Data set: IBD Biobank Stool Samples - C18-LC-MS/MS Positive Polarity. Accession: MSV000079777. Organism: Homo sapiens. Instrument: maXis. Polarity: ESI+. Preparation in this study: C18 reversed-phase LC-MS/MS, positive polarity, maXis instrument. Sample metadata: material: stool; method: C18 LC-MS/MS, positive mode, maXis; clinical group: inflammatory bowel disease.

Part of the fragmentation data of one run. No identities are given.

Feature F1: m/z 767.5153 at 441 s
vs [>60%]: m/z 357.2482
s [25-60%]: m/z 358.2507
m [5-25%]: m/z 133.0731, 321.2337, 175.1340, 261.1624, 201.1433, 339.2401, 243.1889, 135.1046, 359.2578, 177.1048, 166.0769, 161.1138, 215.1613, 221.1314, 195.1200, 229.1357, 147.1049
w [<5%]: m/z 229.1715, 149.1204, 265.1786

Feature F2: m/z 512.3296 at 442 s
vs [>60%]: m/z 512.3303
s [25-60%]: m/z 121.0533
m [5-25%]: m/z 138.0777, 494.3190, 357.2479, 159.0998, 133.0737, 147.1028, 122.0589, 211.1314, 102.0596, 139.0825, 347.0950, 275.1748, 247.1497, 431.2144
w [<5%]: m/z 135.1034, 149.1197, 187.1313, 261.1565, 233.0463, 107.0790

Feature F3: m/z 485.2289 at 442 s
vs [>60%]: m/z 162.0988
m [5-25%]: m/z 426.1576, 109.0537, 337.2326, 429.1833, 467.2379, 359.2665, 133.0928, 413.2660, 111.0736, 203.1620, 240.0460, 262.1035, 391.1147, 411.1639, 288.1681, 160.0646, 163.1055, 229.1658, 144.0632, 161.9967, 166.0737

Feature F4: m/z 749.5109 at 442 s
vs [>60%]: m/z 357.2488
s [25-60%]: m/z 133.0715, 177.0961, 195.1202
m [5-25%]: m/z 358.2529, 339.2435, 124.0724, 427.0492, 144.0639, 168.0905, 161.1182, 159.1029, 189.1550, 299.1148, 201.1503, 275.1737, 365.1123, 243.1950, 297.2359, 180.0889, 353.0547, 99.0377

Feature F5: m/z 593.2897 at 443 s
vs [>60%]: m/z 180.0886
s [25-60%]: m/z 303.1476
m [5-25%]: m/z 304.1507, 343.1391, 181.0913, 468.2137, 344.1457, 124.0661
w [<5%]: m/z 469.2170

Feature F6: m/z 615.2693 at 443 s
vs [>60%]: m/z 313.1284
s [25-60%]: m/z 202.0681, 325.1278, 615.2665
m [5-25%]: m/z 314.1315, 326.1296, 490.1920, 146.0459, 203.0717, 190.0677, 133.0755, 177.0979
w [<5%]: m/z 367.1348, 281.1421, 180.0876, 147.0550, 491.1968, 188.0511, 303.1445, 366.1200, 124.0697, 492.2099

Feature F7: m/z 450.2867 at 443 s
vs [>60%]: m/z 414.2686, 339.2426
s [25-60%]: m/z 321.2318, 161.1199, 215.1604, 201.1462, 158.0695, 415.2742
m [5-25%]: m/z 135.1068, 159.1053, 297.2366, 211.1307, 229.1438, 147.1076, 199.1313, 133.0899, 187.1338, 229.1788, 340.2487, 304.1660, 225.1452, 252.1412

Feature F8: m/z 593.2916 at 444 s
vs [>60%]: m/z 180.0895
s [25-60%]: m/z 303.1488
m [5-25%]: m/z 181.0916, 343.1401, 304.1508, 344.1464, 468.2138, 124.0668
w [<5%]: m/z 469.2185

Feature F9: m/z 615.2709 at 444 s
vs [>60%]: m/z 313.1283
s [25-60%]: m/z 202.0682, 325.1280, 615.2692
m [5-25%]: m/z 314.1305, 490.1949, 326.1300, 146.0459, 180.0894, 281.1397, 203.0712
w [<5%]: m/z 190.0685, 367.1348, 315.1310, 491.1943, 366.1259, 177.0957, 347.1025, 303.1457, 133.0755, 188.0526

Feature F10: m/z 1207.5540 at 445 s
vs [>60%]: m/z 615.2698
s [25-60%]: m/z 616.2721, 313.1290
m [5-25%]: m/z 325.1274, 617.2725, 314.1302
w [<5%]: m/z 326.1277, 490.1912, 202.0667, 613.2599

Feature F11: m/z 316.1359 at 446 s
vs [>60%]: m/z 180.0989
s [25-60%]: m/z 204.0291, 222.0379, 178.0519, 181.0979
m [5-25%]: m/z 240.0483, 134.0943, 196.0633, 258.0595, 138.0889, 254.0662, 224.0608, 120.0805, 124.0731, 166.0804, 111.1106, 245.0949, 215.1281, 138.1264, 132.0142, 93.0678, 238.1156

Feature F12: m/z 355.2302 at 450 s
vs [>60%]: m/z 201.1430, 149.1188, 107.0743, 215.1571, 135.1038, 147.1010
s [25-60%]: m/z 161.1147, 145.0895, 133.0908, 121.0885, 163.1292, 105.0605, 119.0738, 261.1580, 203.1552, 173.1130, 309.2355, 187.1273, 207.1187, 247.1431, 221.1282, 275.1790

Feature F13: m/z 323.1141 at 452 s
vs [>60%]: m/z 267.0550, 255.0532
s [25-60%]: m/z 239.0596
m [5-25%]: m/z 256.0577, 227.0581, 268.0541, 323.1187, 137.0186, 269.0573, 240.0618, 200.0807, 310.2503, 199.0638, 235.1173, 115.0480, 235.9898, 211.1124, 153.0679, 161.0119, 171.0703, 321.2378, 184.0491

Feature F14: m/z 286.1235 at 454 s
vs [>60%]: m/z 201.0397
s [25-60%]: m/z 135.0342
m [5-25%]: m/z 115.0464, 143.0389, 171.0314, 202.0429, 173.0464, 286.1223, 159.0310, 144.0406
w [<5%]: m/z 172.0335, 136.0384, 151.0867, 116.0496, 112.0665

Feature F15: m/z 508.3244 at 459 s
vs [>60%]: m/z 454.2952, 379.2689
s [25-60%]: m/z 455.3006, 253.1747, 213.1450, 227.1604
m [5-25%]: m/z 200.1106, 145.0881, 159.1030, 255.1902, 241.1754, 199.1324, 171.1031, 147.1050, 281.2047, 472.3048, 380.2728, 351.2798, 173.1188, 185.1194, 109.0920, 201.1486

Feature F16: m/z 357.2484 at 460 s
vs [>60%]: m/z 357.2486, 147.1044, 105.0596, 133.0887, 201.1463, 229.1766, 107.0768, 149.1180
s [25-60%]: m/z 159.1006, 119.0736, 135.1061, 95.0767, 261.1650, 121.0908, 161.1198, 187.1297, 195.1199, 175.1356, 145.0909, 163.1353, 215.1616, 189.1477

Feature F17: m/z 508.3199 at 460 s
vs [>60%]: m/z 454.2941
s [25-60%]: m/z 379.2666, 253.1752
m [5-25%]: m/z 145.0885, 455.2959, 159.1028, 241.1738, 227.1578, 255.1873, 201.1473, 281.2035, 351.2714, 472.3051, 185.1157, 107.0791, 239.1550, 157.0872, 171.1026, 173.1182, 147.1046, 269.1643, 380.2736

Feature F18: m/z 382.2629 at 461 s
vs [>60%]: m/z 382.2640
s [25-60%]: m/z 144.0895, 153.1131, 123.1050, 255.1356
m [5-25%]: m/z 109.0914, 107.0775, 95.0776, 241.1173, 177.1474, 331.1918, 171.0504, 203.1620, 111.1057, 311.0885, 159.0990, 267.1352, 165.1118, 135.1104, 163.1142, 256.1414, 185.0620

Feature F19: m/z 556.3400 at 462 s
vs [>60%]: m/z 337.2385, 166.0789
s [25-60%]: m/z 502.3151, 209.1236, 182.0730, 120.0748, 503.3137, 319.2294, 338.2417
m [5-25%]: m/z 248.1196, 102.0628, 136.0691, 199.1396, 213.1575, 227.1334, 520.3190, 121.0762, 227.1721, 133.0801, 243.1599, 295.1924, 223.1356

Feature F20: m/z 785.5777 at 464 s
vs [>60%]: m/z 357.2726
m [5-25%]: m/z 358.2754, 339.2618, 375.2817, 355.2556
w [<5%]: m/z 340.2652, 373.2656, 135.1138, 321.2508, 359.2769, 221.1487, 147.1134, 161.1289, 247.1635, 261.1798, 376.2855

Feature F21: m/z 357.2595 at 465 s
vs [>60%]: m/z 147.1081, 357.2587, 133.0928, 261.1699, 161.1230, 247.1554, 135.1089, 149.1236
s [25-60%]: m/z 119.0789, 107.0792, 215.1662, 121.0938, 159.1068, 211.1352, 109.0953, 201.1518, 105.0631, 221.1399, 95.0797, 145.0920, 225.1512, 175.1361

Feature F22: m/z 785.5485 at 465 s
vs [>60%]: m/z 357.2591
s [25-60%]: m/z 358.2621
m [5-25%]: m/z 339.2484, 375.2678, 355.2431, 373.2520, 340.2520
w [<5%]: m/z 135.1089, 321.2383, 359.2644, 161.1234, 391.2617, 247.1539, 221.1399, 235.1550, 147.1085, 376.2693, 215.1665, 261.1701, 175.1387, 356.2467, 149.1233

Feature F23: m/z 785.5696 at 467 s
vs [>60%]: m/z 373.2633, 355.2526
s [25-60%]: m/z 309.2491, 391.2729, 374.2664, 357.2677, 356.2561
m [5-25%]: m/z 392.2757, 337.2425, 310.2522, 375.2701, 339.2575, 358.2705, 338.2453, 215.1731
w [<5%]: m/z 393.2794, 327.2581, 145.0963, 319.2323, 311.2545, 247.1614, 149.1279

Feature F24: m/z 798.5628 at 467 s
vs [>60%]: m/z 391.2733, 373.2632
s [25-60%]: m/z 355.2536, 413.2531, 392.2759
m [5-25%]: m/z 605.3799, 374.2659, 309.2490, 605.8801, 410.2467, 356.2550, 410.7462, 401.2403, 337.2424, 606.3831, 310.2510
w [<5%]: m/z 393.2795, 408.2989, 375.2684, 401.7416, 338.2449, 431.2636

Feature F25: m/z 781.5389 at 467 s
vs [>60%]: m/z 373.2643, 355.2537
s [25-60%]: m/z 309.2495, 391.2740
m [5-25%]: m/z 374.2669, 337.2430, 356.2561, 310.2519, 392.2765
w [<5%]: m/z 338.2469, 145.0967, 375.2693, 357.2630, 327.2593, 245.1463, 215.1731, 319.2333

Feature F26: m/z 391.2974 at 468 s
vs [>60%]: m/z 309.2666, 145.1053
s [25-60%]: m/z 355.2738, 199.1533, 149.1365
m [5-25%]: m/z 337.2618, 215.1852, 213.1693, 310.2692, 201.1692, 147.1207, 159.1209, 133.1049, 161.1366, 227.1852, 356.2763, 107.0883, 245.1592, 185.1369, 319.2498, 131.0887, 187.1527

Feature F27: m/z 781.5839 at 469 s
vs [>60%]: m/z 373.2851, 355.2737
s [25-60%]: m/z 309.2669, 391.2958
m [5-25%]: m/z 374.2871, 356.2763, 337.2617, 310.2693, 392.2986
w [<5%]: m/z 338.2655, 145.1055, 327.2768, 319.2507, 245.1604, 215.1849, 375.2907, 357.2804

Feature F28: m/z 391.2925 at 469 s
vs [>60%]: m/z 309.2628, 145.1036
s [25-60%]: m/z 355.2690, 199.1510
m [5-25%]: m/z 149.1346, 215.1828, 213.1671, 147.1187, 310.2656, 201.1665, 337.2575, 159.1190, 133.1030, 161.1347, 227.1824, 356.2720, 245.1572, 121.1029, 319.2468, 119.0872, 107.0871, 146.1070

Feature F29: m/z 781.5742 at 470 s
vs [>60%]: m/z 373.2795, 355.2691
s [25-60%]: m/z 309.2626, 391.2907, 374.2830
m [5-25%]: m/z 356.2719, 337.2581, 310.2654, 392.2939
w [<5%]: m/z 338.2599, 357.2764, 375.2853, 215.1825, 327.2740, 145.1025, 319.2448, 245.1569, 393.2974, 311.2686

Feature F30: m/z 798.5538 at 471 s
vs [>60%]: m/z 391.2677, 373.2580
s [25-60%]: m/z 355.2477, 413.2477, 309.2445, 392.2698
m [5-25%]: m/z 374.2604, 605.3701, 356.2517, 605.8726, 410.2404, 401.2352, 337.2376, 310.2462
w [<5%]: m/z 393.2755, 408.2922, 606.3737, 401.7347, 410.7412, 375.2615, 338.2421, 392.7324

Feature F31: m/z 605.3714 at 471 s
vs [>60%]: m/z 401.2349, 401.7398, 392.2305
s [25-60%]: m/z 392.7285, 355.2506, 410.2404, 447.2234, 309.2422, 410.7397
m [5-25%]: m/z 402.2388, 102.0634, 133.0801, 393.2344, 356.2505, 373.2555, 337.2419, 429.2108, 177.1038, 465.2331, 448.2239, 146.0868, 411.2054

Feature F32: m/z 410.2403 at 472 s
vs [>60%]: m/z 309.2431, 355.2480
s [25-60%]: m/z 145.0942, 310.2479, 373.2579, 215.1703
m [5-25%]: m/z 337.2390, 135.1097, 149.1253, 187.1382, 211.1320, 213.1540, 199.1407, 356.2523, 401.2327, 392.2232, 227.1685, 131.0785, 107.0823, 147.1105, 159.1093, 253.1885

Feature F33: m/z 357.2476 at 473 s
vs [>60%]: m/z 147.1041, 357.2469, 161.1177, 105.0598, 261.1616, 133.0902, 135.1043, 109.0913
s [25-60%]: m/z 145.0880, 107.0766, 159.1029, 149.1186, 175.1319, 215.1616, 201.1429, 119.0760, 121.0903, 247.1481, 173.1192, 211.1281, 189.1458, 191.1263

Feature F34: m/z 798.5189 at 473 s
vs [>60%]: m/z 391.2496, 373.2416
s [25-60%]: m/z 413.2299, 355.2310, 392.2532, 309.2307
m [5-25%]: m/z 374.2433, 411.2153, 337.2243, 356.2355, 605.3458, 410.2215, 605.8478, 401.2196, 393.2538, 310.2346
w [<5%]: m/z 414.2316, 408.2719, 177.0987, 410.7298, 371.2245, 606.3351

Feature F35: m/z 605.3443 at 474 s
vs [>60%]: m/z 401.2199, 392.2111, 401.7133, 133.0742, 409.2121
s [25-60%]: m/z 410.2208, 309.2231, 177.0958, 392.7144, 400.7170, 465.2165, 355.2315, 214.0889, 410.7228, 337.2234, 144.0666, 402.2139, 166.0777, 400.2015, 429.1957, 409.7169, 373.2406

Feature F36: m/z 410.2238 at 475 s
vs [>60%]: m/z 309.2321, 355.2337, 145.0894
s [25-60%]: m/z 147.1049, 201.1491, 356.2348, 185.1124, 149.1206, 337.2302, 199.1304, 215.1609, 245.1339, 191.1601, 373.2401, 209.1356, 319.2072
m [5-25%]: m/z 187.0980, 95.0759, 227.1678, 310.2349, 109.0924, 265.1697

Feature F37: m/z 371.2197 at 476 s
vs [>60%]: m/z 145.0854, 147.1004
s [25-60%]: m/z 325.2168, 213.1389, 199.1258
m [5-25%]: m/z 211.1237, 105.0584, 201.1415, 133.0850, 307.2090, 119.0737, 197.1119, 159.1011, 353.2151, 149.1151, 161.1142, 173.1157, 185.1148, 143.0684, 157.0830, 107.0736, 183.0973

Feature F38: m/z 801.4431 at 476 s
vs [>60%]: m/z 411.2079, 413.2223
s [25-60%]: m/z 412.2106
m [5-25%]: m/z 414.2258
w [<5%]: m/z 391.2424, 373.2356, 415.2281, 431.2303, 355.2249, 392.2445

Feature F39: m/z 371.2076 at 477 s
vs [>60%]: m/z 147.0965, 145.0815
s [25-60%]: m/z 325.2085, 199.1209, 105.0551, 161.1093, 213.1346, 157.0830, 197.1039, 131.0655, 159.0948
m [5-25%]: m/z 143.0653, 309.2118, 201.1348, 133.0809, 171.0928, 119.0677, 215.1517, 149.1094, 107.0712, 148.0992, 109.0847

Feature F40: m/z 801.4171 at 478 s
vs [>60%]: m/z 413.2098, 411.1942
m [5-25%]: m/z 414.2118, 412.1967, 373.2213, 391.2307
w [<5%]: m/z 355.2129, 392.2366, 431.2180, 415.2156, 374.2254, 356.2155

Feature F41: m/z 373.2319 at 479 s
vs [>60%]: m/z 147.0996, 268.2337, 145.0857, 159.0978, 199.1243, 355.2277
s [25-60%]: m/z 105.0591, 185.1119, 201.1435, 107.0745, 121.0861, 119.0715, 325.2114, 227.1588, 146.0900, 213.1403, 267.1750, 309.2202, 161.1114, 183.0975, 307.2080, 143.0668

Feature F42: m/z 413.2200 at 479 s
vs [>60%]: m/z 119.0718, 413.2172
s [25-60%]: m/z 411.2026
m [5-25%]: m/z 135.0666, 107.0742, 395.2563, 191.1582, 121.0859, 93.0598, 135.0976, 303.1826, 149.1203, 144.0828, 133.0483, 105.0603, 253.1696
w [<5%]: m/z 120.0765, 198.1129, 213.1398, 131.0697, 199.1314, 109.0862

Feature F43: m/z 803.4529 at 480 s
vs [>60%]: m/z 413.2189
s [25-60%]: m/z 411.2026, 414.2219
m [5-25%]: m/z 412.2090, 415.2222, 431.2303
w [<5%]: m/z 166.0701, 133.0703, 155.0531, 374.2410, 395.2553, 392.2408, 356.2250, 437.1663, 144.0677, 391.2242, 141.0407, 249.1019, 373.2406, 414.2966

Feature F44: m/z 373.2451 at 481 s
vs [>60%]: m/z 268.2433
m [5-25%]: m/z 269.2473, 355.2362, 147.1055, 159.1060, 270.2515, 337.2254, 119.0776, 149.1189, 145.0910, 211.1887
w [<5%]: m/z 121.0898, 227.1628, 105.0624, 199.1311, 133.0898, 239.1639, 187.1320, 213.1471, 107.0777, 373.2479, 175.1368

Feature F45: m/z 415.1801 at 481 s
vs [>60%]: m/z 119.0766
s [25-60%]: m/z 135.0697
m [5-25%]: m/z 413.2336, 120.0803, 107.0770, 161.1206, 133.0535, 149.1179, 91.0460, 413.2724, 145.0931
w [<5%]: m/z 159.1005, 412.2686, 197.1154, 135.1117, 136.0730, 215.1615, 147.1036, 109.0926, 118.0612, 144.0892, 239.1721

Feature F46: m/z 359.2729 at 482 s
vs [>60%]: m/z 135.1085, 149.1235, 109.0951
s [25-60%]: m/z 163.1367, 121.0930, 177.1502, 107.0786, 95.0781, 161.1244, 359.2738, 147.1083, 195.1252, 133.0941, 105.0651, 145.0920, 263.1819, 91.0477, 93.0648, 193.1157, 215.1682, 203.1670, 153.0821

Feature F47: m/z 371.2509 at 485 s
vs [>60%]: m/z 268.2575
m [5-25%]: m/z 269.2614, 133.0982, 145.0983, 295.1968, 147.1133, 225.1535, 325.2392, 159.1137, 135.1156, 337.2444, 213.1605, 211.1459, 356.2587, 185.1304, 319.2433, 134.1007, 355.2560, 183.1116, 107.0840, 169.1015, 259.1704

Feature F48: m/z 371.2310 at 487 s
vs [>60%]: m/z 268.2415
s [25-60%]: m/z 147.1045
m [5-25%]: m/z 355.2370, 269.2483, 213.1464, 148.1079, 121.0925, 211.1320, 145.0909, 325.2204, 159.1038, 109.0905, 227.1690, 311.2052, 337.2240, 119.0770, 209.1251, 187.1327, 105.0643, 303.2127, 183.0949, 227.1246

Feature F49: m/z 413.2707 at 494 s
vs [>60%]: m/z 395.2637
s [25-60%]: m/z 159.1049, 145.0895, 157.0902, 227.1634, 160.1109, 109.0932, 133.0904
m [5-25%]: m/z 396.2727, 255.1933, 105.0626, 241.1784, 175.0990, 111.1047, 188.1391, 239.1616, 95.0785, 213.1468, 171.1032, 187.1297, 399.2979, 143.0742

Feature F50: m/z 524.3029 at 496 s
vs [>60%]: m/z 339.2433, 150.0469, 321.2353
s [25-60%]: m/z 213.1463, 489.2746, 174.0581, 185.1183, 488.2861, 144.0692, 340.2507, 133.0756, 225.1480, 189.1507
m [5-25%]: m/z 166.0806, 125.0884, 239.1616, 279.1994, 507.2941, 232.0800, 229.1375, 400.2165, 124.0644

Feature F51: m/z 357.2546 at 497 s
vs [>60%]: m/z 357.2529, 215.1650, 133.0921
s [25-60%]: m/z 135.1075, 161.1210, 175.1336, 147.1071, 247.1520, 149.1221, 121.0926, 119.0764, 201.1500, 187.1334, 173.1198, 109.0937, 163.1363, 105.0631, 275.1819, 221.1373, 107.0775, 261.1659, 195.1234

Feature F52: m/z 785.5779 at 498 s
vs [>60%]: m/z 357.2738
s [25-60%]: m/z 358.2747
m [5-25%]: m/z 339.2603, 375.2805, 215.1736, 359.2771
w [<5%]: m/z 321.2494, 195.1327, 221.1480, 243.2052, 340.2635, 175.1436, 247.1631, 229.1892, 275.1938, 189.1590, 161.1277, 181.1171, 135.1130

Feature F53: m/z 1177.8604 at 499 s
vs [>60%]: m/z 357.2742, 358.2749
s [25-60%]: m/z 375.2816, 785.5772
m [5-25%]: m/z 786.5784, 339.2603, 376.2842, 359.2767
w [<5%]: m/z 767.5630, 393.2900, 340.2631, 787.5807, 357.8914, 768.5678, 195.1329, 243.2045

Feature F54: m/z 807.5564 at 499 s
vs [>60%]: m/z 415.2723
s [25-60%]: m/z 416.2751
m [5-25%]: m/z 433.2821, 357.2700
w [<5%]: m/z 417.2780, 358.2722, 434.2834, 608.4017, 431.2333

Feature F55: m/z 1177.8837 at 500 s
vs [>60%]: m/z 357.2816, 358.2820
s [25-60%]: m/z 375.2887, 785.5929
m [5-25%]: m/z 786.5944, 339.2669, 376.2911, 359.2833, 767.5782, 393.2972
w [<5%]: m/z 340.2696, 787.5959, 357.8994, 768.5820, 321.2559, 195.1369, 243.2091, 215.1779

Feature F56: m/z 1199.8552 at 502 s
vs [>60%]: m/z 415.2785
s [25-60%]: m/z 416.2806
m [5-25%]: m/z 807.5653, 413.2613, 433.2873, 808.5699
w [<5%]: m/z 417.2838, 414.2659, 434.2903, 809.5670

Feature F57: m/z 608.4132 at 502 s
vs [>60%]: m/z 357.2746
s [25-60%]: m/z 447.2345, 358.2781, 449.2524, 431.2413
m [5-25%]: m/z 429.2276, 448.2393, 432.2467, 450.2528, 339.2610, 195.1325, 410.7611, 411.2590, 467.2641, 413.2321, 468.2636, 412.2708, 175.1447, 135.1150, 410.2562, 221.1505, 465.2498

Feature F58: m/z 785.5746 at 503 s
vs [>60%]: m/z 357.2724
s [25-60%]: m/z 358.2729
m [5-25%]: m/z 339.2592, 355.2537, 373.2636, 359.2754, 215.1731, 375.2780
w [<5%]: m/z 321.2482, 337.2429, 195.1321, 356.2564, 243.2040, 221.1476, 340.2619, 247.1620, 175.1427, 229.1882, 275.1924, 189.1579, 374.2664, 161.1281

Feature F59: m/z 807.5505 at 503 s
vs [>60%]: m/z 413.2551, 415.2699
s [25-60%]: m/z 414.2579
m [5-25%]: m/z 416.2732, 357.2679, 433.2789
w [<5%]: m/z 417.2757, 358.2720, 434.2801

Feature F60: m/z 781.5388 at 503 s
vs [>60%]: m/z 357.2704
m [5-25%]: m/z 355.2536, 373.2631, 358.2719, 339.2587, 337.2427, 356.2564
w [<5%]: m/z 375.2785, 374.2658, 195.1320, 215.1731, 321.2482, 221.1469, 247.1617

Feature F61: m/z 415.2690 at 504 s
vs [>60%]: m/z 413.2529, 415.2717
s [25-60%]: m/z 355.2527, 357.2680
m [5-25%]: m/z 221.1437, 373.2711, 161.1269, 215.1731, 159.1154, 261.1782, 147.1123, 135.1119, 247.1600, 145.0965, 337.2367, 133.0973, 356.2546, 149.1304, 229.1852, 107.0830, 201.1569, 358.2746

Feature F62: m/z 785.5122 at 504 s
vs [>60%]: m/z 357.2438
s [25-60%]: m/z 358.2449
m [5-25%]: m/z 355.2260, 339.2324, 373.2342
w [<5%]: m/z 375.2498, 356.2281, 359.2476, 337.2171, 321.2232, 195.1173, 215.1572, 243.1850, 247.1433, 229.1708, 221.1301, 340.2358, 275.1715, 175.1293, 189.1436, 374.2371

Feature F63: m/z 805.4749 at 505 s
vs [>60%]: m/z 413.2230
s [25-60%]: m/z 415.2376, 414.2259
m [5-25%]: m/z 357.2404, 416.2406, 433.2462
w [<5%]: m/z 358.2419, 411.2213
